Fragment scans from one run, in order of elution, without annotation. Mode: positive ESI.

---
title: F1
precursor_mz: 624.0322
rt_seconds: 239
peak_mz: [331.954, 393.968, 415.972, 455.986, 475.992, 477.988, 540.005, 558.016, 622.029, 624.033]
int: [22, 32, 22, 28, 33, 50, 112, 37, 1000, 26]

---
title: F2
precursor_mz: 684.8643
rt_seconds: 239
peak_mz: [129.101, 155.080, 169.131, 185.135, 215.142, 224.099, 226.118, 227.104, 273.158, 309.163, 314.168, 370.692, 436.256, 437.249]
int: [1000, 226, 322, 201, 209, 244, 194, 224, 199, 197, 203, 244, 209, 286]

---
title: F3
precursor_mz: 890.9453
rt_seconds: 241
peak_mz: [129.101, 199.105, 211.144, 226.154, 227.102, 340.186, 341.185, 427.163, 601.319, 620.818, 658.334, 755.386, 834.412, 890.947]
int: [1000, 949, 584, 443, 713, 628, 455, 413, 669, 681, 411, 873, 395, 903]

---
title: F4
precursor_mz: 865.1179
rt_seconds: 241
peak_mz: [129.101, 169.134, 197.128, 198.132, 199.106, 227.098, 230.151, 258.146, 296.193, 323.169, 486.249, 613.329, 646.360, 740.391]
int: [324, 177, 1000, 135, 229, 205, 141, 170, 311, 144, 147, 132, 159, 368]

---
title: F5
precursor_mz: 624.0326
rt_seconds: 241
peak_mz: [331.952, 393.969, 455.987, 475.992, 477.988, 540.005, 558.013, 622.029, 624.033]
int: [26, 29, 26, 32, 56, 135, 38, 1000, 30]

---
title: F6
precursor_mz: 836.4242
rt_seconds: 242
peak_mz: [129.101, 156.047, 169.133, 197.129, 198.125, 199.107, 226.120, 227.105, 230.149, 286.136, 315.196, 419.194, 646.351, 755.402]
int: [722, 219, 1000, 364, 157, 241, 277, 283, 345, 161, 164, 213, 341, 214]

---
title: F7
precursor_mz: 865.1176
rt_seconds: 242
peak_mz: [110.070, 129.101, 155.081, 169.132, 197.127, 199.106, 227.101, 286.140, 296.194, 315.201, 547.284, 646.350, 740.388, 841.435]
int: [261, 347, 377, 670, 1000, 239, 468, 193, 413, 227, 194, 376, 431, 228]

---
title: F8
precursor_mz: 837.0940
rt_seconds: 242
peak_mz: [129.101, 136.075, 169.133, 170.136, 197.128, 199.108, 216.135, 226.116, 227.102, 256.166, 315.202, 318.147, 646.360, 755.395]
int: [650, 343, 1000, 458, 676, 340, 521, 281, 514, 286, 369, 268, 290, 345]

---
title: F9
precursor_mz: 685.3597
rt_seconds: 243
peak_mz: [102.056, 129.102, 199.107, 200.183, 204.096, 217.134, 227.101, 374.170, 430.191, 431.196, 452.210, 498.273, 566.369, 685.364]
int: [344, 742, 823, 422, 452, 621, 1000, 422, 360, 419, 487, 393, 360, 492]

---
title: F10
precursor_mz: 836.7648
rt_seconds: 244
peak_mz: [129.101, 169.133, 197.129, 199.108, 226.117, 228.169, 230.147, 268.130, 357.223, 498.257, 547.283, 740.391, 741.396, 755.388]
int: [521, 1000, 490, 440, 191, 205, 210, 266, 187, 214, 185, 406, 228, 240]

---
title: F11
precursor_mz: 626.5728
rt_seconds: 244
peak_mz: [120.081, 129.102, 156.076, 213.122, 230.146, 241.118, 356.136, 356.229, 370.160, 467.169, 477.990, 542.013, 623.029, 624.032]
int: [203, 285, 185, 113, 203, 108, 154, 156, 166, 128, 125, 176, 1000, 657]

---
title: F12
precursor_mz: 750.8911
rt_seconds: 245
peak_mz: [129.102, 136.076, 155.080, 169.134, 199.110, 227.101, 230.149, 250.116, 265.118, 323.171, 378.199, 393.211, 474.275, 492.280]
int: [1000, 579, 565, 249, 229, 283, 318, 260, 236, 222, 241, 243, 299, 667]

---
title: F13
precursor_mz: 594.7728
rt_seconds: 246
peak_mz: [116.072, 120.082, 129.102, 136.075, 166.086, 178.087, 181.062, 199.072, 223.108, 254.148, 259.128, 279.135, 362.134, 394.162]
int: [162, 248, 401, 1000, 312, 135, 139, 403, 607, 307, 145, 187, 253, 218]

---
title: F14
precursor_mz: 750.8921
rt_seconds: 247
peak_mz: [129.102, 136.075, 155.081, 169.134, 199.107, 227.103, 230.149, 258.143, 268.129, 370.699, 393.212, 492.278, 740.393, 741.394]
int: [1000, 421, 269, 260, 226, 373, 497, 227, 389, 275, 314, 805, 562, 385]

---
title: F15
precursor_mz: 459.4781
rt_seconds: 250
peak_mz: [110.071, 120.080, 136.075, 166.060, 166.086, 174.091, 192.101, 195.087, 207.124, 225.096, 235.118, 237.123, 253.092, 344.154]
int: [1000, 536, 724, 102, 103, 154, 155, 114, 106, 104, 243, 273, 232, 106]

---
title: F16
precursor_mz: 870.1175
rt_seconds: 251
peak_mz: [129.101, 169.133, 173.073, 197.128, 198.130, 199.108, 227.103, 296.197, 547.281, 646.355, 658.329, 755.396, 756.391, 870.115]
int: [437, 780, 153, 1000, 186, 175, 204, 300, 297, 318, 157, 324, 311, 146]

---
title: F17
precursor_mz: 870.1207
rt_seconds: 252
peak_mz: [129.102, 136.075, 155.082, 169.133, 197.128, 198.130, 227.103, 296.197, 297.200, 547.286, 661.375, 740.388, 741.393, 841.446]
int: [172, 190, 168, 718, 1000, 175, 164, 432, 184, 230, 178, 329, 165, 165]

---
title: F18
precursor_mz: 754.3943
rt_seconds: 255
peak_mz: [129.102, 136.076, 155.080, 169.132, 201.123, 227.103, 237.123, 318.142, 378.199, 393.214, 492.280, 601.318, 658.343, 688.398]
int: [1000, 456, 301, 257, 368, 254, 310, 267, 393, 298, 583, 273, 305, 283]

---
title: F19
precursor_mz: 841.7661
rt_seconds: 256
peak_mz: [136.074, 155.082, 169.135, 197.127, 198.130, 199.107, 219.131, 230.146, 268.130, 403.218, 547.283, 660.366, 744.871, 831.452]
int: [761, 414, 957, 579, 325, 525, 546, 475, 459, 1000, 388, 297, 343, 307]

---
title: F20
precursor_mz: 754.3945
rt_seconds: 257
peak_mz: [129.102, 136.075, 155.080, 169.098, 197.129, 199.109, 230.151, 237.121, 295.176, 378.200, 393.211, 474.267, 492.281, 658.342]
int: [1000, 363, 368, 225, 248, 215, 372, 216, 213, 313, 306, 232, 417, 214]

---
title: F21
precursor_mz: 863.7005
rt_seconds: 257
peak_mz: [129.101, 173.090, 173.128, 183.149, 199.108, 201.122, 211.145, 243.108, 272.159, 325.186, 342.175, 342.211, 373.209, 453.244]
int: [255, 217, 1000, 601, 185, 940, 198, 255, 601, 212, 177, 192, 344, 302]

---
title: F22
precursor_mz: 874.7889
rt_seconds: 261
peak_mz: [129.102, 169.134, 197.128, 199.105, 296.195, 318.141, 323.171, 419.190, 547.285, 601.313, 660.367, 755.394, 756.397, 856.439]
int: [131, 538, 1000, 131, 222, 122, 135, 125, 230, 123, 132, 344, 193, 208]

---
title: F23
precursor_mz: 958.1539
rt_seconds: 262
peak_mz: [116.071, 129.101, 130.052, 252.137, 272.119, 287.123, 305.136, 312.151, 438.229, 473.222, 492.280, 612.293, 627.297, 688.406]
int: [299, 362, 241, 243, 306, 255, 304, 329, 234, 280, 409, 265, 1000, 285]

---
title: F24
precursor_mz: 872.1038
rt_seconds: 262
peak_mz: [129.100, 169.133, 197.128, 198.130, 227.102, 230.146, 296.195, 419.192, 547.291, 621.316, 642.357, 755.391, 756.391, 779.397]
int: [409, 953, 1000, 224, 416, 254, 358, 239, 291, 322, 338, 380, 234, 233]

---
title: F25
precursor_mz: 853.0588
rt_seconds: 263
peak_mz: [104.052, 157.097, 256.126, 258.089, 292.077, 305.097, 339.162, 402.243, 408.106, 431.141, 465.127, 466.129, 485.233, 536.163]
int: [434, 330, 308, 381, 694, 584, 481, 425, 497, 596, 1000, 318, 319, 426]

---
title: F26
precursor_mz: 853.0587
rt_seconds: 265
peak_mz: [104.052, 116.068, 256.130, 258.089, 292.078, 305.099, 339.164, 357.174, 408.108, 431.141, 465.128, 467.128, 467.224, 485.230]
int: [524, 341, 364, 296, 581, 400, 288, 304, 384, 417, 1000, 274, 317, 321]

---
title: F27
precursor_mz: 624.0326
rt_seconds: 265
peak_mz: [331.953, 393.970, 415.972, 455.986, 475.992, 477.988, 540.005, 541.004, 558.014, 622.029, 624.032]
int: [21, 34, 23, 28, 33, 52, 126, 23, 38, 1000, 24]

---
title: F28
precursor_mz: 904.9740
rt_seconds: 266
peak_mz: [181.098, 199.108, 208.107, 209.093, 216.099, 296.127, 313.151, 423.193, 424.184, 441.208, 446.259, 447.259, 895.974, 904.979]
int: [230, 287, 405, 433, 253, 302, 620, 373, 713, 375, 1000, 477, 355, 428]

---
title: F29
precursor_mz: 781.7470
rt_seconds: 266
peak_mz: [129.101, 136.077, 155.083, 197.126, 199.108, 226.117, 227.101, 309.150, 311.210, 318.149, 339.201, 437.201, 438.201, 565.298]
int: [571, 411, 228, 248, 1000, 272, 726, 219, 253, 285, 317, 614, 254, 211]

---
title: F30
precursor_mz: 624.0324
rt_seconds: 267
peak_mz: [393.970, 413.975, 415.970, 455.986, 475.992, 477.988, 540.005, 558.015, 622.029, 624.034]
int: [29, 27, 21, 25, 28, 50, 127, 43, 1000, 22]

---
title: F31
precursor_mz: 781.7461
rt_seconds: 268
peak_mz: [110.071, 129.102, 136.075, 155.080, 199.106, 226.119, 227.103, 283.131, 311.207, 318.141, 322.136, 339.202, 437.198, 579.308]
int: [185, 419, 462, 592, 602, 383, 1000, 163, 256, 194, 156, 181, 634, 194]

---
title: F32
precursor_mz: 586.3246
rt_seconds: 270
peak_mz: [120.080, 129.101, 186.086, 187.070, 199.104, 227.101, 233.165, 242.186, 311.208, 339.197, 389.257, 413.169, 430.195, 469.307]
int: [1000, 958, 283, 395, 320, 555, 224, 241, 395, 257, 223, 216, 332, 249]

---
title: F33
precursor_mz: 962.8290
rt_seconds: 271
peak_mz: [129.103, 197.128, 227.104, 273.113, 287.121, 305.134, 323.167, 393.212, 456.716, 473.222, 492.278, 493.283, 627.296, 688.399]
int: [356, 227, 258, 306, 316, 242, 261, 289, 233, 347, 525, 247, 1000, 298]

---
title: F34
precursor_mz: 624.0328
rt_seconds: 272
peak_mz: [331.952, 393.970, 455.985, 475.993, 477.987, 540.005, 558.016, 622.029, 624.032]
int: [20, 33, 26, 27, 45, 101, 39, 1000, 27]

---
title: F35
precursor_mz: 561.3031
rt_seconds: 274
peak_mz: [110.072, 129.102, 146.059, 159.091, 166.059, 188.070, 205.097, 209.138, 220.107, 223.154, 237.134, 350.214, 356.145, 451.265]
int: [201, 157, 216, 160, 216, 1000, 239, 108, 141, 96, 381, 109, 130, 101]

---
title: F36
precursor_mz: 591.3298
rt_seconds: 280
peak_mz: [120.081, 129.102, 155.081, 173.092, 183.149, 213.079, 226.114, 227.099, 233.162, 261.159, 414.183, 444.201, 474.263, 502.262]
int: [362, 1000, 294, 182, 217, 207, 176, 425, 209, 182, 196, 182, 182, 227]

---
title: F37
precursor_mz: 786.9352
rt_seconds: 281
peak_mz: [116.073, 120.081, 129.101, 155.081, 199.106, 201.123, 226.119, 227.100, 230.149, 233.164, 240.130, 261.158, 262.165, 285.147]
int: [164, 426, 1000, 193, 320, 183, 346, 205, 203, 268, 165, 491, 178, 160]

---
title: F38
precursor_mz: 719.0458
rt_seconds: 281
peak_mz: [120.080, 129.102, 199.108, 213.085, 226.118, 227.105, 324.161, 339.198, 355.164, 430.191, 448.186, 467.298, 498.276, 566.362]
int: [340, 1000, 461, 641, 330, 589, 407, 405, 349, 803, 342, 425, 390, 344]

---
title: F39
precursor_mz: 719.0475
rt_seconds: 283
peak_mz: [120.079, 129.102, 155.082, 185.094, 199.107, 204.096, 213.089, 226.117, 227.102, 333.156, 355.157, 498.274, 499.282, 566.362]
int: [260, 1000, 331, 188, 507, 206, 202, 277, 275, 250, 310, 335, 256, 245]

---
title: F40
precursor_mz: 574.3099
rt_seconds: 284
peak_mz: [110.070, 129.104, 136.075, 159.092, 166.061, 170.059, 186.123, 209.139, 214.117, 220.106, 227.103, 237.131, 238.142, 350.218]
int: [565, 444, 279, 1000, 480, 433, 298, 270, 405, 262, 258, 522, 356, 521]

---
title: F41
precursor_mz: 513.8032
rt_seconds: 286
peak_mz: [129.102, 131.069, 133.086, 143.119, 144.077, 166.088, 177.110, 201.117, 218.096, 221.137, 384.372, 427.182, 437.241, 497.231]
int: [379, 247, 1000, 260, 618, 204, 659, 288, 254, 272, 201, 206, 214, 219]

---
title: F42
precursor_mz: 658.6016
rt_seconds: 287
peak_mz: [103.056, 120.079, 129.102, 130.106, 136.075, 155.081, 185.092, 199.108, 224.100, 227.102, 242.112, 242.186, 483.286, 628.339]
int: [245, 280, 1000, 283, 382, 312, 239, 967, 281, 747, 265, 342, 285, 233]

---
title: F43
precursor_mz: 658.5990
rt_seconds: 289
peak_mz: [102.055, 110.070, 129.102, 130.110, 136.075, 155.079, 165.058, 199.108, 213.082, 230.149, 242.125, 294.180, 301.145, 401.178]
int: [241, 292, 1000, 227, 516, 241, 252, 227, 278, 250, 276, 351, 248, 222]

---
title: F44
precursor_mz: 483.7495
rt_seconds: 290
peak_mz: [120.081, 129.102, 139.048, 172.111, 185.090, 201.086, 213.086, 231.097, 259.091, 294.180, 302.152, 316.113, 338.136, 356.145]
int: [490, 1000, 199, 209, 562, 166, 464, 354, 570, 305, 200, 459, 161, 207]

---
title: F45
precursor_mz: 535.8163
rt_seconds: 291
peak_mz: [129.100, 131.078, 133.086, 136.075, 144.076, 152.057, 155.099, 166.091, 175.093, 177.112, 178.117, 221.139, 223.181, 446.269]
int: [287, 196, 1000, 339, 622, 192, 229, 310, 196, 773, 234, 209, 203, 198]

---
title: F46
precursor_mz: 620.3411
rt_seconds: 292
peak_mz: [289.942, 311.946, 331.953, 351.959, 393.970, 413.974, 415.971, 455.987, 457.982, 475.994, 477.988, 540.005, 541.007, 558.016]
int: [76, 74, 86, 77, 173, 140, 153, 168, 72, 239, 440, 1000, 93, 318]

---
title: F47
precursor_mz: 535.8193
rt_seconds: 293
peak_mz: [102.068, 120.084, 124.082, 129.100, 133.086, 146.092, 155.100, 177.110, 199.068, 221.142, 235.123, 297.177, 306.175, 360.208]
int: [1000, 204, 347, 266, 996, 282, 351, 387, 208, 221, 186, 183, 204, 204]

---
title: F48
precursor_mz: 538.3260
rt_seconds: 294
peak_mz: [102.068, 110.073, 120.080, 124.082, 133.086, 134.089, 146.095, 155.096, 177.114, 212.108, 214.114, 226.158, 241.114, 321.210]
int: [891, 136, 199, 419, 1000, 338, 264, 244, 734, 170, 138, 136, 138, 170]

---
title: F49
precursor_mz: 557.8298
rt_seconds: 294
peak_mz: [102.067, 110.068, 115.075, 124.079, 129.103, 131.068, 133.085, 144.076, 155.097, 159.091, 166.089, 177.112, 221.136, 227.174]
int: [108, 115, 73, 176, 108, 76, 1000, 262, 81, 72, 180, 412, 134, 89]

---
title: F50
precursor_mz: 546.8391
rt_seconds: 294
peak_mz: [102.068, 124.081, 129.101, 131.074, 133.085, 134.091, 144.074, 146.096, 155.099, 166.086, 177.112, 188.100, 215.116, 216.152]
int: [379, 238, 136, 144, 1000, 145, 488, 198, 149, 247, 638, 180, 150, 132]

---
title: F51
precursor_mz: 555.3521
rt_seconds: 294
peak_mz: [133.087, 144.075, 166.088, 175.096, 177.113, 210.110, 221.135, 226.120, 226.153, 227.180, 229.116, 241.079, 284.140, 420.226]
int: [634, 304, 443, 333, 1000, 229, 169, 182, 196, 213, 249, 193, 339, 175]

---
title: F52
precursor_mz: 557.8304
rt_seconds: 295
peak_mz: [110.073, 120.083, 124.080, 129.103, 133.085, 144.073, 159.094, 166.088, 177.108, 183.150, 199.180, 212.146, 227.173, 453.737]
int: [358, 273, 366, 273, 1000, 318, 292, 425, 618, 292, 436, 262, 393, 321]

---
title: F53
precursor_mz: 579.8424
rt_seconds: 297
peak_mz: [102.069, 129.101, 133.085, 144.076, 166.090, 177.112, 178.115, 188.102, 196.087, 210.117, 221.139, 239.145, 287.146, 331.172]
int: [228, 143, 1000, 435, 387, 549, 90, 160, 115, 90, 248, 91, 98, 110]

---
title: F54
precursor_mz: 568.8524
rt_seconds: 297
peak_mz: [102.068, 111.073, 124.080, 133.085, 144.075, 155.098, 159.095, 166.090, 177.112, 178.114, 188.102, 199.123, 221.141, 265.161]
int: [245, 172, 130, 1000, 227, 178, 90, 164, 921, 119, 180, 111, 203, 117]

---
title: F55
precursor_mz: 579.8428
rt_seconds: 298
peak_mz: [120.080, 133.086, 144.076, 166.088, 177.113, 178.118, 188.100, 198.124, 209.104, 221.137, 265.166, 287.152, 391.184, 463.260]
int: [207, 1000, 468, 300, 500, 275, 393, 191, 176, 155, 202, 179, 161, 156]

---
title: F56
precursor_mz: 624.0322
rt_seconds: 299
peak_mz: [393.969, 415.970, 455.988, 475.992, 477.988, 540.006, 558.014, 622.029, 624.033]
int: [38, 22, 24, 24, 50, 121, 44, 1000, 25]

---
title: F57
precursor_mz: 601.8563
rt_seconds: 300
peak_mz: [102.067, 124.079, 129.102, 131.071, 133.086, 134.088, 144.076, 155.097, 166.089, 177.111, 188.104, 219.121, 221.137, 232.130]
int: [194, 138, 123, 121, 1000, 92, 632, 228, 565, 775, 176, 107, 193, 89]

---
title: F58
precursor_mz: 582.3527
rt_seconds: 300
peak_mz: [89.060, 102.068, 117.088, 124.081, 129.100, 133.086, 146.092, 155.097, 159.104, 175.109, 177.112, 191.075, 199.123, 221.137]
int: [109, 529, 90, 282, 101, 1000, 259, 290, 95, 90, 537, 86, 100, 87]

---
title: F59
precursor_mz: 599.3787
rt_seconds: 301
peak_mz: [102.067, 117.090, 124.080, 133.085, 144.075, 155.096, 166.089, 175.100, 177.111, 188.102, 210.117, 221.138, 243.149, 331.169]
int: [201, 139, 350, 1000, 450, 152, 383, 111, 833, 239, 131, 268, 106, 111]

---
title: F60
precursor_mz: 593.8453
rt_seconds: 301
peak_mz: [102.068, 117.092, 124.078, 129.100, 133.086, 134.091, 144.076, 146.092, 166.088, 175.096, 177.111, 188.101, 221.138, 569.306]
int: [226, 110, 164, 150, 1000, 144, 403, 191, 263, 188, 560, 213, 250, 117]

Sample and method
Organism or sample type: Homo sapiens
MS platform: maXis
Study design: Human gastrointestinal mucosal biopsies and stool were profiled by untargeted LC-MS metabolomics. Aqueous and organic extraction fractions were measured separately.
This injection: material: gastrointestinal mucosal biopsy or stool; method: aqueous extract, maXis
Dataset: Human dataset
